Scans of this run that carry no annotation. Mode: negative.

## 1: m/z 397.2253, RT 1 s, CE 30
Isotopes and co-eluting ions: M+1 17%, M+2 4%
(61.988 12)
(202.079 100)
(203.086 48)
(311.170 3)
(339.199 15)
(397.226 50)

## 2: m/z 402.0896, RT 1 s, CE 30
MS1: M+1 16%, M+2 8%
(61.988 35)
(79.957 8)
(80.965 8)
(94.981 5)
(96.960 67)
(121.029 11)
(126.056 5)
(146.061 4)
(153.981 13)
(166.063 6)
(196.029 39)
(197.094 5)
(202.055 5)
(202.079 95)
(203.086 55)
(225.055 5)
(313.072 13)
(314.076 5)
(325.185 8)
(339.199 100)
(339.251 5)
(340.202 6)
(342.033 10)
(359.033 12)
(360.042 43)
(366.169 6)
(384.078 5)
(402.089 91)

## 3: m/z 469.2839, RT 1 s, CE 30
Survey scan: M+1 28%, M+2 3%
(61.988 5)
(202.055 5)
(202.079 100)
(202.102 5)
(203.086 42)
(469.283 34)

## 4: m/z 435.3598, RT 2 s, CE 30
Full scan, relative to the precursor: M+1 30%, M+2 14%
(202.079 100)
(203.086 48)
(389.351 5)
(417.348 6)
(435.359 8)

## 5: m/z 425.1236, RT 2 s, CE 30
(61.988 33)
(135.945 4)
(202.079 100)
(203.086 47)
(325.185 9)
(339.201 19)
(340.202 7)

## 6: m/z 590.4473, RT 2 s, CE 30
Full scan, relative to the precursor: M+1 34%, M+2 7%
(202.079 100)
(203.086 47)
(325.189 4)
(388.969 3)
(590.446 30)

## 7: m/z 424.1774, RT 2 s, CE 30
(61.988 67)
(80.965 11)
(82.961 9)
(96.960 3)
(135.945 15)
(155.029 4)
(166.063 6)
(202.079 50)
(203.086 25)
(223.030 3)
(325.185 11)
(339.199 100)
(340.201 15)
(405.347 4)

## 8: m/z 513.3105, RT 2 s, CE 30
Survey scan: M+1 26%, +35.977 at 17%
(61.988 4)
(202.079 100)
(203.086 50)
(513.309 25)

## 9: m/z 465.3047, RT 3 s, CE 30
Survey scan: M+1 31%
(61.988 21)
(80.965 4)
(96.960 15)
(116.928 9)
(135.944 6)
(184.936 6)
(200.048 3)
(202.079 100)
(203.085 51)
(325.182 7)
(339.196 6)
(340.202 4)
(381.228 8)
(425.250 5)
(465.301 92)

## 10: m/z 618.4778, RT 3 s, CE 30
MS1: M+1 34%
(66.922 4)
(201.072 4)
(202.079 100)
(203.086 54)
(281.965 3)
(618.475 28)

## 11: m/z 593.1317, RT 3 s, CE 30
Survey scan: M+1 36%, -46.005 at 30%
(121.030 49)
(135.946 7)
(137.941 4)
(165.020 5)
(184.939 4)
(202.079 100)
(203.086 54)
(209.045 34)
(210.050 3)
(281.248 11)
(311.223 10)
(313.071 3)
(325.184 13)
(329.234 5)
(339.199 24)
(340.206 4)
(417.099 7)
(505.114 3)
(549.108 3)
(549.351 4)

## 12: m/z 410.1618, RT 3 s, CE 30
(61.988 7)
(135.945 6)
(166.892 3)
(201.073 4)
(202.079 100)
(203.086 37)
(325.184 21)
(391.233 3)

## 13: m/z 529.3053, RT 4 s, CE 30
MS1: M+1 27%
(202.079 100)
(202.102 6)
(203.086 47)
(391.797 3)
(529.305 19)

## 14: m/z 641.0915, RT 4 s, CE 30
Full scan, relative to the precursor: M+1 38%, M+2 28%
(94.997 21)
(135.945 5)
(153.019 3)
(155.015 4)
(173.026 8)
(184.938 5)
(202.079 100)
(203.086 52)
(255.233 5)
(325.184 6)
(339.200 14)
(387.040 3)
(621.232 4)

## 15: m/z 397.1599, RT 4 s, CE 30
(53.010 3)
(61.988 15)
(96.960 3)
(202.079 100)
(203.086 41)
(226.058 4)
(339.201 16)
(359.704 3)
(363.730 3)

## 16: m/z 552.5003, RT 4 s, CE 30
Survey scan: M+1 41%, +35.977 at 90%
(202.079 100)
(203.086 47)
(228.033 3)
(552.502 4)

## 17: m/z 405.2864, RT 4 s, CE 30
(61.988 17)
(76.970 4)
(78.919 3)
(79.958 3)
(80.965 60)
(89.012 3)
(94.981 12)
(96.961 12)
(119.018 4)
(155.084 5)
(184.939 4)
(194.120 3)
(201.073 4)
(202.079 100)
(203.086 55)
(274.121 3)
(279.177 3)
(325.185 14)
(326.191 6)
(339.200 8)
(340.205 8)
(341.201 4)
(387.280 13)

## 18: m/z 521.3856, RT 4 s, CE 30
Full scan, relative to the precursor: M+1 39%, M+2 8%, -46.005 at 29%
(163.113 8)
(202.055 5)
(202.079 100)
(203.086 46)

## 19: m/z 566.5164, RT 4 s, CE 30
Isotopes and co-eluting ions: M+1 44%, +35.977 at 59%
(201.070 4)
(202.079 100)
(203.086 49)
(234.273 3)
(325.186 4)
(566.516 4)

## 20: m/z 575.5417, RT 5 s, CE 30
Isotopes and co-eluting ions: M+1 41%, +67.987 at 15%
(202.079 100)
(203.086 59)
(281.250 14)
(311.171 3)

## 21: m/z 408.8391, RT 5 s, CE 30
(119.017 5)
(135.945 6)
(187.062 5)
(202.056 6)
(202.079 100)
(203.086 39)
(221.031 7)
(234.992 4)
(325.184 8)

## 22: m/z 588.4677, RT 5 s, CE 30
(202.055 4)
(202.079 100)
(203.086 48)
(588.466 15)

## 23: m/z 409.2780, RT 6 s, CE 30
(61.988 30)
(96.961 5)
(119.017 38)
(135.945 42)
(136.944 3)
(184.939 3)
(187.061 12)
(202.079 69)
(202.102 4)
(203.086 35)
(221.031 22)
(222.032 4)
(245.084 5)
(255.232 7)
(325.184 100)
(326.188 4)
(391.232 21)
(391.335 4)
(392.235 4)
(409.283 60)

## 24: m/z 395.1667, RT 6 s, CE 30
(61.989 5)
(73.063 4)
(125.940 3)
(202.079 100)
(202.102 6)
(203.086 53)
(311.168 10)
(328.757 4)

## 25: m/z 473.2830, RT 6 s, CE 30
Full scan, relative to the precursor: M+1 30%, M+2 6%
(61.988 6)
(80.965 1)
(94.981 1)
(135.945 1)
(137.940 1)
(166.062 1)
(184.938 1)
(202.079 13)
(203.086 7)
(311.167 1)
(339.198 2)
(473.282 100)

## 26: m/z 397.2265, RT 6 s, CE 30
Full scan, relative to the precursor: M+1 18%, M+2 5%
(61.988 18)
(72.052 4)
(96.961 5)
(162.970 3)
(201.071 4)
(202.079 100)
(202.102 6)
(203.086 48)
(339.199 23)
(397.226 90)

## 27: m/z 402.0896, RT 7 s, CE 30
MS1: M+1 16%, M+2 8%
(61.988 44)
(79.958 11)
(80.966 4)
(94.981 8)
(96.960 51)
(119.017 4)
(120.046 4)
(121.030 16)
(146.062 7)
(153.982 10)
(166.062 4)
(196.028 31)
(197.093 8)
(202.079 83)
(203.086 37)
(282.096 4)
(313.073 11)
(314.075 5)
(325.186 3)
(339.199 100)
(340.205 10)
(342.033 13)
(359.035 9)
(360.042 44)
(366.169 7)
(384.079 7)
(402.089 79)

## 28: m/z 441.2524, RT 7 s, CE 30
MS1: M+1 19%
(50.025 1)
(61.988 16)
(70.030 2)
(96.960 5)
(135.945 7)
(202.079 37)
(202.102 3)
(203.086 14)
(212.102 1)
(237.224 1)
(339.198 7)
(340.203 6)
(341.200 2)
(441.255 100)

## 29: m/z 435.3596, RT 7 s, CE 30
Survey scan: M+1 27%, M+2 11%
(61.989 6)
(81.062 3)
(103.887 3)
(201.071 4)
(202.079 100)
(203.086 51)
(225.948 4)
(244.036 3)
(294.950 3)
(389.353 9)
(417.346 7)
(435.358 9)

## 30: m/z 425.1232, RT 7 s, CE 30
(61.988 100)
(80.965 4)
(96.960 6)
(135.945 16)
(166.062 5)
(184.938 4)
(202.079 33)
(203.086 16)
(325.185 24)
(339.200 56)
(340.203 20)
(341.198 5)

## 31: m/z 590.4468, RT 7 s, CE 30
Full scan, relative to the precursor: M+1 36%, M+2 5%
(202.055 6)
(202.079 100)
(202.102 6)
(203.086 46)
(590.445 29)

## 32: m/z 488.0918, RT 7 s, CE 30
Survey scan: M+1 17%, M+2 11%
(164.102 3)
(202.055 6)
(202.079 100)
(202.102 7)
(203.086 52)
(224.068 6)

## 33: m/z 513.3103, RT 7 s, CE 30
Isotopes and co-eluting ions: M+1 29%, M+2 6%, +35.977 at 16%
(61.988 7)
(137.940 3)
(202.079 100)
(203.086 51)
(244.730 3)
(513.309 39)

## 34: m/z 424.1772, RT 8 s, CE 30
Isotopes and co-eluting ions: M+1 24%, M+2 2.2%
(61.988 76)
(80.965 10)
(82.961 10)
(96.960 4)
(135.945 15)
(155.029 4)
(166.063 4)
(202.079 43)
(203.086 19)
(325.184 11)
(339.199 100)
(340.203 16)
(405.347 5)

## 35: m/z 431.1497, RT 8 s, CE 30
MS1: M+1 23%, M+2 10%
(61.989 13)
(80.965 7)
(134.968 3)
(153.813 4)
(169.062 3)
(202.079 100)
(203.086 49)
(267.140 4)
(325.185 8)

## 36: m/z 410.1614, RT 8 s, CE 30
(61.988 9)
(135.945 7)
(137.941 4)
(162.820 3)
(202.079 100)
(203.086 49)
(236.987 3)
(325.185 24)
(326.188 3)
(392.235 3)

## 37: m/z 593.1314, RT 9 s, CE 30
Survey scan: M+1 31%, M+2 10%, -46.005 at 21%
(121.030 57)
(135.945 7)
(137.940 6)
(165.020 5)
(184.939 6)
(202.079 100)
(202.102 6)
(203.086 50)
(209.046 46)
(210.050 4)
(231.103 6)
(261.224 3)
(281.249 10)
(311.224 12)
(313.074 5)
(325.185 13)
(329.233 9)
(336.333 4)
(339.199 25)
(417.100 10)
(549.358 5)

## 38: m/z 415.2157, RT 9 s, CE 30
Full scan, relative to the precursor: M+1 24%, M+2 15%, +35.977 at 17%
(61.989 4)
(152.986 6)
(202.079 100)
(203.086 51)
(261.224 5)
(415.217 6)

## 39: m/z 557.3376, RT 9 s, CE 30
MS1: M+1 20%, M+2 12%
(61.989 4)
(201.072 4)
(202.055 5)
(202.079 100)
(202.102 5)
(203.086 48)
(374.726 3)
(557.336 21)

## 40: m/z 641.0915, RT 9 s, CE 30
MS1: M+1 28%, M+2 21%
(94.997 4)
(202.055 6)
(202.079 100)
(203.086 47)
(606.481 4)

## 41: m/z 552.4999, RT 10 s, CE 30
(61.988 16)
(133.066 12)
(135.945 13)
(184.139 3)
(184.939 5)
(186.933 3)
(201.071 4)
(202.079 100)
(202.102 5)
(203.086 50)
(225.221 4)
(229.059 3)
(255.233 14)
(261.222 20)
(268.264 5)
(280.264 4)
(296.259 9)
(297.245 10)
(311.169 6)
(325.184 9)
(339.199 6)
(340.201 4)
(504.482 3)
(508.315 3)
(552.498 27)

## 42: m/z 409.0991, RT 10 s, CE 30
(61.988 5)
(119.017 6)
(135.945 9)
(202.079 100)
(202.102 6)
(203.087 44)
(325.184 12)

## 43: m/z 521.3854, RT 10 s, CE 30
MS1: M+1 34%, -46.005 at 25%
(135.944 4)
(163.114 9)
(202.079 100)
(203.086 46)

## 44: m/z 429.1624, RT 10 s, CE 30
(61.988 100)
(80.965 4)
(96.960 5)
(109.066 6)
(119.016 5)
(126.056 4)
(135.945 10)
(137.941 7)
(153.067 3)
(165.067 6)
(166.063 7)
(171.065 3)
(186.934 4)
(200.051 6)
(202.055 4)
(202.079 74)
(202.102 5)
(203.086 35)
(310.142 4)
(311.169 8)
(325.186 4)
(385.310 3)

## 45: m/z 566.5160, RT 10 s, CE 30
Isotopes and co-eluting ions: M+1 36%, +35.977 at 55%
(201.071 4)
(202.079 100)
(202.102 5)
(203.086 49)
(566.518 4)

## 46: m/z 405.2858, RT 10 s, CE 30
(61.988 19)
(76.970 5)
(80.965 62)
(81.933 3)
(94.981 12)
(96.961 12)
(135.946 4)
(202.079 100)
(203.086 45)
(273.087 4)
(325.187 10)
(326.189 5)
(339.202 7)
(340.203 5)
(387.279 10)

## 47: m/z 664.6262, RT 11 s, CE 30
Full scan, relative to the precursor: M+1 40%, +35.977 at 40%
(135.945 6)
(184.938 5)
(202.079 100)
(203.086 48)
(311.169 4)
(325.185 15)
(339.198 15)
(366.375 3)
(392.391 10)
(408.383 6)
(616.618 4)
(634.614 7)
(664.622 15)

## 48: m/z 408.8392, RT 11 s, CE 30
(119.017 3)
(135.945 5)
(202.079 100)
(203.086 47)
(325.185 5)

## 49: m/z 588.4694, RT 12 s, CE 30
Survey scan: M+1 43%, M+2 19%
(201.070 3)
(202.079 100)
(203.086 56)
(588.470 7)

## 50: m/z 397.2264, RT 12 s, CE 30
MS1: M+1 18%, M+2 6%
(61.988 10)
(202.079 100)
(203.086 49)
(339.199 10)
(397.226 47)

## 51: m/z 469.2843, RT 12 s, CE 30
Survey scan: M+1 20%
(61.988 19)
(80.965 2)
(96.960 3)
(135.945 6)
(184.938 2)
(197.094 2)
(202.079 55)
(203.086 25)
(311.168 3)
(325.182 2)
(469.283 100)

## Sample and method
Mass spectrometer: Thermo Orbitrap Exploris 120
This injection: run type: pooled QC; chromatography: HILIC; ACQUITY UPLC BEH Amide (150 x 2.1 mm, 1.7 μm); material: Tumor cells
Dataset: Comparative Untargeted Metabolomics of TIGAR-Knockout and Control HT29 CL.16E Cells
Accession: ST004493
